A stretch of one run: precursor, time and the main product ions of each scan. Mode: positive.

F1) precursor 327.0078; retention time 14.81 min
[98.9841] 37; [174.9884] 54; [174.9940] 63; [250.9942] 63; [251.0009] 100;
[251.0076] 54

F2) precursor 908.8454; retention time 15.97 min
[908.7307] 9; [908.7647] 13; [908.7775] 18; [908.7860] 18; [908.7988] 11;
[908.8243] 100; [908.8371] 71; [908.8627] 70; [908.8797] 45; [908.9010] 18

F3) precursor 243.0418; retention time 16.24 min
[141.9915] 21; [141.9948] 25; [141.9982] 21; [165.9953] 25; [183.0177] 38;
[183.0215] 100; [183.0273] 50; [184.9918] 25; [243.0399] 83; [243.0443] 71

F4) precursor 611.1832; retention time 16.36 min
[59.0742] 4; [611.1794] 100; [611.1899] 95

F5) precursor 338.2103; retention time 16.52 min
[59.0642] 53; [60.0619] 5; [60.0663] 13; [321.3170] 5; [338.2135] 100

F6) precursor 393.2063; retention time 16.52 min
[113.1351] 8; [149.0211] 8; [150.0249] 15; [151.0285] 12; [168.0384] 12;
[348.9350] 8; [393.2051] 100

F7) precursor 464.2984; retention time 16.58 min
[74.0980] 37; [431.0832] 51; [447.1056] 100; [447.1115] 79; [447.1235] 100;
[464.2997] 100

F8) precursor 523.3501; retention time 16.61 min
[407.2292] 11; [465.2828] 45; [465.2889] 78; [465.2981] 100; [465.3042] 61;
[523.3467] 39

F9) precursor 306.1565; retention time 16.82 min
[59.0404] 7; [220.9220] 13; [289.2721] 13; [306.1574] 100

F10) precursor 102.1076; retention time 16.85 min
[58.0684] 24; [60.0456] 99; [60.0850] 100; [74.0955] 48; [74.0991] 47

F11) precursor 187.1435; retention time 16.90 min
[85.9504] 15; [104.9917] 38; [105.0279] 23; [127.9551] 53; [127.9583] 46;
[145.0977] 23; [169.9653] 100; [187.1427] 46

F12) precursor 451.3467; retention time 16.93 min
[59.0622] 55; [60.0687] 22; [410.2204] 11; [451.3487] 100

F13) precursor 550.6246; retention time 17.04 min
[506.9492] 8; [506.9810] 8; [550.6259] 58; [550.6325] 100

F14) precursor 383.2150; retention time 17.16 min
[59.0622] 11; [59.0676] 11; [301.1275] 28; [301.1324] 55; [301.1374] 83;
[301.1472] 100; [301.2085] 17; [383.2169] 55

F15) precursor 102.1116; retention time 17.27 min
[58.0675] 20; [60.0479] 100; [60.0829] 71; [74.0968] 32; [74.0993] 43

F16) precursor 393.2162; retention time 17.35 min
[149.0196] 10; [149.0265] 15; [150.0269] 40; [167.0346] 10; [168.0368] 15;
[281.1618] 20; [393.2134] 100; [393.2218] 75

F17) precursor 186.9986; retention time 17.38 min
[88.0208] 22; [104.9919] 29; [127.9537] 29; [127.9569] 22; [145.0979] 36;
[169.9582] 29; [169.9619] 100; [169.9674] 93; [169.9711] 64; [186.9980] 71

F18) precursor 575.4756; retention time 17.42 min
[59.0601] 24; [493.2487] 18; [575.4697] 80; [575.4798] 100

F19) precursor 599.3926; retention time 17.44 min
[599.3741] 39; [599.3845] 51; [599.3915] 95; [599.4122] 44; [599.4295] 39;
[599.4537] 100; [599.4641] 56; [599.4710] 56; [599.4952] 33; [599.5160] 33

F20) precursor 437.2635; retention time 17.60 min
[181.0184] 45; [181.0260] 45; [377.1181] 22; [379.2530] 22; [437.2630] 100

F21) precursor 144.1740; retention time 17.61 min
[59.0610] 9; [59.0676] 9; [60.0456] 14; [60.0511] 19; [102.0848] 9;
[102.0891] 14; [102.1262] 9; [144.1716] 100; [144.1750] 86

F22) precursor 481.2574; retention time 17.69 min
[481.2419] 46; [481.2481] 54; [481.2574] 100; [481.2636] 54; [481.2729] 37;
[481.3163] 21; [481.3628] 25; [481.3876] 58; [481.3938] 75; [481.4062] 67

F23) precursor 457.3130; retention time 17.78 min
[59.0620] 10; [440.2602] 10; [457.3084] 100; [457.3144] 90

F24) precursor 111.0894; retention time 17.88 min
[55.0616] 2; [56.0484] 2; [69.0734] 7; [82.9965] 5; [83.0583] 10;
[83.0621] 15; [93.0700] 5; [96.0680] 5; [111.0889] 51; [111.0934] 100

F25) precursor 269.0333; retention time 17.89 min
[104.9905] 53; [104.9948] 31; [105.0296] 26; [105.0325] 31; [186.9904] 63;
[186.9942] 79; [187.0000] 58; [187.0309] 26; [269.0311] 58; [269.0357] 100

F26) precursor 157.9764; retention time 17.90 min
[57.9418] 19; [98.9602] 25; [98.9729] 56; [98.9757] 44; [98.9785] 69;
[113.9862] 25; [116.9482] 19; [126.9696] 12; [157.9743] 100; [157.9796] 56

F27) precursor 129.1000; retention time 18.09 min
[55.0574] 10; [84.0449] 10; [84.0825] 20; [84.9606] 10; [86.0948] 10;
[87.0531] 30; [87.0558] 50; [87.0597] 60; [129.0990] 50; [129.1022] 100

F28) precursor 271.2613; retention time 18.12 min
[57.0686] 5; [57.0728] 5; [128.9547] 11; [155.0773] 5; [155.1424] 5;
[158.0739] 5; [271.2582] 100

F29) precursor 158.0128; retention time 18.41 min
[54.9893] 6; [98.0948] 7; [98.9770] 85; [98.9812] 29; [158.0098] 100;
[158.0133] 87

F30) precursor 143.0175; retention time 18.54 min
[82.9966] 51; [83.0056] 51; [84.0800] 51; [84.0826] 67; [101.0073] 67;
[101.0102] 67; [101.0201] 33; [101.1053] 100; [102.0894] 33; [125.0916] 33

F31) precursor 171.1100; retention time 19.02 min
[56.0134] 14; [89.0709] 86; [153.1211] 28; [171.1073] 100; [171.1128] 72

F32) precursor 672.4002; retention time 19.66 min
[504.8264] 14; [550.8779] 14; [566.8298] 14; [610.8022] 14; [610.8721] 14;
[628.8398] 14; [655.3643] 14; [672.3902] 55; [672.3975] 100; [672.4085] 100

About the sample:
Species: Homo sapiens
Preparation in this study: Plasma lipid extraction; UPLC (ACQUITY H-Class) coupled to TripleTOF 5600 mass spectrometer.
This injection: material: plasma; clinical group: cervical intraepithelial neoplasia grade 2/3
Study: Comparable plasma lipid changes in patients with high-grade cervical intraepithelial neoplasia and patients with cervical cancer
